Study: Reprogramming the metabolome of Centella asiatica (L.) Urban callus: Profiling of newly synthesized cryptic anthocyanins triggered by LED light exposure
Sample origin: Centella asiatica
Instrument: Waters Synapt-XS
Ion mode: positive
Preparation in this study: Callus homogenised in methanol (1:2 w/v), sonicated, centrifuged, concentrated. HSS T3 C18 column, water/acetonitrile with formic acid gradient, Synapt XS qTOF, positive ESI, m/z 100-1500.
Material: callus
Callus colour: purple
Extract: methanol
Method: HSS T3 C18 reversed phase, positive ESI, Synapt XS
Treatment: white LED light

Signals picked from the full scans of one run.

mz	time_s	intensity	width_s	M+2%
176.989	3	2.1e2	3	-
224.149	3	2.4e2	3	-
187.148	4	2.0e2	1	-
204.983	4	1.9e2	3	-
182.999	5	2.5e2	2	-
224.144	7	2.5e2	2	-
279.186	8	2.2e2	2	-
171.164	8	3.1e2	7	-
200.008	9	2.4e2	2	-
279.180	11	2.0e2	4	-
176.991	11	2.0e2	1	-
200.004	12	2.5e2	9	-
171.167	14	2.4e2	2	-
200.006	14	2.6e2	12	-
185.002	15	3.0e2	11	-
279.185	15	2.2e2	1	-
176.987	15	2.7e2	6	-
171.164	16	3.3e2	9	-
229.160	16	1.8e2	2	-
279.177	17	1.8e2	3	-
185.002	17	3.0e2	11	-
200.008	19	2.0e2	3	-
185.000	20	2.3e2	5	-
174.144	20	2.0e2	2	-
279.182	20	2.2e2	9	-
158.015	21	2.6e2	11	-
187.143	22	2.4e2	23	-
280.127	23	2.6e2	2	-
176.988	25	2.4e2	8	-
200.004	25	1.9e2	3	-
185.002	26	2.7e2	13	-
280.118	27	3.2e2	3	-
280.121	27	3.2e2	10	-
186.972	28	2.5e2	21	-
200.007	28	2.5e2	11	-
171.166	29	2.4e2	3	-
176.984	29	2.1e2	3	-
224.147	31	2.8e2	25	-
158.016	32	2.3e2	7	-
187.146	34	2.0e2	2	-
224.147	34	2.6e2	4	-
280.118	36	2.9e2	3	-
171.164	36	2.6e2	10	-
176.988	36	2.2e2	11	-
279.181	36	2.2e2	2	-
186.974	36	2.5e2	3	-
183.000	37	3.0e2	12	-
158.014	37	2.1e2	1	-
224.149	38	2.1e2	4	-
200.007	39	2.2e2	2	-
158.018	39	1.8e2	1	-
280.120	39	3.1e2	4	-
328.011	41	2.2e2	3	-
170.062	41	1.9e2	3	-
174.040	42	4.2e2	3	-
202.988	42	3.8e2	2	-
402.979	42	3.6e2	2	-
286.981	42	3.5e2	3	-
306.996	42	3.5e2	2	-
246.017	42	3.4e2	1	-
416.950	42	3.3e2	2	-
201.989	42	3.2e2	2	-
401.971	42	2.6e2	2	-
423.993	42	2.5e2	2	-
171.059	42	2.2e2	3	-
287.984	42	2.0e2	2	-
372.988	42	1.9e2	2	-
425.992	42	1.9e2	2	-
371.989	42	4.0e2	2	-
190.019	42	3.7e2	3	-
192.079	42	3.0e2	3	-
353.973	42	2.6e2	2	-
197.059	42	2.5e2	3	-
330.960	42	2.4e2	2	-
424.991	42	2.1e2	2	-
214.025	42	2.0e2	2	-
283.013	42	2.0e2	2	-
302.958	42	1.9e2	1	-
172.006	42	4.7e2	2	-
252.993	42	3.5e2	3	-
364.951	42	3.1e2	2	-
144.009	42	2.8e2	2	-
236.978	42	2.8e2	2	-
297.002	42	2.4e2	2	-
417.949	42	2.1e2	2	-
373.985	42	2.0e2	1	-
346.939	42	1.8e2	2	-
295.992	42	4.4e2	2	-
232.948	42	4.2e2	1	-
276.013	42	3.8e2	3	-
235.982	42	3.6e2	2	-
208.059	42	2.3e2	3	-
325.976	42	2.1e2	2	-
268.970	42	1.8e2	2	-
387.969	43	2.9e2	2	-
157.030	43	2.5e2	3	-
364.960	43	2.0e2	2	-
140.973	43	4.1e2	2	-
281.967	43	3.1e2	2	-
158.024	43	1.9e2	3	-
